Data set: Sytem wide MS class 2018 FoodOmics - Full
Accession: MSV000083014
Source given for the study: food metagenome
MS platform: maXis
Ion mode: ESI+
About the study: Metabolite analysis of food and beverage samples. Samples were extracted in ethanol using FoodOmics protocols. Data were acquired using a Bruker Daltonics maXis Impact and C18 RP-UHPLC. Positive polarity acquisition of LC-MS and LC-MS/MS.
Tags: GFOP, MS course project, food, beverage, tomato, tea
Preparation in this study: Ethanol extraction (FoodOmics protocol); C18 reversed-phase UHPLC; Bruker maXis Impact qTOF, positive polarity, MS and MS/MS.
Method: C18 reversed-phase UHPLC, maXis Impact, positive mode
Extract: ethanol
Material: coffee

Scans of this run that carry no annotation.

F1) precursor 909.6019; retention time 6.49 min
* 666.4285|30
* 665.4225|61
* 594.3855|44
* 577.3798|37
* 576.3764|100
* 495.3210|53
* 477.3089|97
* 394.2689|75
* 295.2017|97
* 182.1186|73

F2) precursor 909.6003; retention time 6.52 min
* 666.4258|39
* 665.4236|54
* 594.3830|34
* 577.3832|34
* 576.3764|100
* 495.3196|56
* 477.3078|77
* 394.2694|46
* 295.2008|74
* 182.1176|44

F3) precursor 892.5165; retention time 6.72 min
* 892.5151|100
* 746.4478|3
* 745.4440|7
* 622.0278|4
* 325.2136|2

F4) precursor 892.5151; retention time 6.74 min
* 892.5169|100
* 746.4479|3
* 745.4468|10
* 622.0251|4

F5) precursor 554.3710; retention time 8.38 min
* 554.3734|100

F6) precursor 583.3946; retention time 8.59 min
* 583.3945|100
* 558.0180|7

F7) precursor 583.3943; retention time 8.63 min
* 583.3915|100
* 558.0162|6

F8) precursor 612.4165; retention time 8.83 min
* 612.4168|100
* 283.2671|5

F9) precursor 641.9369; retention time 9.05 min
* 641.9361|100
* 283.2694|4

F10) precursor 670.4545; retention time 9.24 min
* 670.4586|100
* 311.2957|6

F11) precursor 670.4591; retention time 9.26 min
* 670.9576|78
* 670.4584|100

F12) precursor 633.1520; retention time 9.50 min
* 633.1506|100

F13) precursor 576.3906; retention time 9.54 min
* 576.8872|70
* 576.3865|100
* 575.3817|5

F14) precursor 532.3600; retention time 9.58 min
* 532.3603|100

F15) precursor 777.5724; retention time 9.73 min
* 777.5733|100
* 185.0757|5
* 184.0730|20

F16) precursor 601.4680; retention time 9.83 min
* 601.4674|100
* 152.1517|5

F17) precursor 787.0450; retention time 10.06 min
* 787.0464|33
* 185.0775|6
* 184.0738|100

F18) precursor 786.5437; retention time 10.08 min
* 786.5445|30
* 184.0741|100

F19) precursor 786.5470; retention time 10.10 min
* 786.5422|16
* 185.0783|5
* 184.0741|100

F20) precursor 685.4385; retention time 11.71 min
* 685.4383|100
* 683.4362|2

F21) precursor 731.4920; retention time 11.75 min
* 688.4493|28
* 687.4438|100
* 686.4401|30
* 69.0479|7

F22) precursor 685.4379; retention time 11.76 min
* 685.4380|100
* 685.3198|1

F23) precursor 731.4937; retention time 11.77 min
* 688.4470|22
* 687.4450|100
* 686.4419|40
* 685.4384|7
* 607.3946|6
* 551.3301|5

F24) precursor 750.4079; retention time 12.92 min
* 712.3828|18
* 711.3794|44
* 710.3826|52
* 709.3826|100

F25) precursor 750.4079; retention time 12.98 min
* 712.3850|17
* 711.3785|54
* 710.3851|47
* 709.3807|100

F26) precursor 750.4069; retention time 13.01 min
* 712.3828|18
* 711.3807|56
* 710.3838|54
* 709.3810|100

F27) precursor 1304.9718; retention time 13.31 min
* 1304.9713|13
* 711.9541|11
* 704.9579|6
* 703.9611|50
* 702.9617|14
* 701.9611|100

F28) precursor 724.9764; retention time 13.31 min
* 713.9560|6
* 711.9563|17
* 704.9655|6
* 703.9641|43
* 702.9608|18
* 701.9597|100
* 681.9553|12
* 602.0192|5
* 582.0173|14

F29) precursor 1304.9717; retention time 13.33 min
* 1304.9762|8
* 711.9545|8
* 704.9653|5
* 703.9611|43
* 702.9618|16
* 701.9595|100

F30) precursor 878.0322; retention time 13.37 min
* 878.0310|27
* 713.9572|6
* 711.9433|7
* 704.9660|7
* 703.9639|45
* 702.9661|20
* 701.9617|100
* 622.0364|5
* 275.0200|10
* 248.9005|4

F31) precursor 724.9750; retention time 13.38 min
* 724.9815|5
* 711.9520|10
* 704.9614|5
* 703.9605|29
* 702.9631|13
* 701.9611|100
* 681.9556|11
* 637.9501|7
* 602.0161|5
* 582.0209|9

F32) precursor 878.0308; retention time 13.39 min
* 878.0294|25
* 713.9443|5
* 711.9532|8
* 704.9547|10
* 703.9582|45
* 702.9608|14
* 701.9594|100
* 681.9474|5
* 622.0248|6
* 275.0202|6

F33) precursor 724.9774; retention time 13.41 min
* 713.9462|4
* 711.9602|10
* 704.9718|5
* 703.9565|40
* 702.9636|13
* 701.9592|100
* 683.9483|9
* 681.9532|13
* 602.0226|11
* 582.0238|10

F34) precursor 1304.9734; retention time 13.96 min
* 1304.9674|14
* 713.9516|6
* 711.9518|10
* 704.9694|7
* 703.9573|50
* 702.9583|19
* 701.9650|100
* 681.9480|5
* 622.0251|10

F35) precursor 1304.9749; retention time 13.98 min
* 1304.9668|14
* 711.9532|6
* 704.9590|5
* 703.9535|38
* 702.9617|13
* 701.9619|100
* 622.0243|4
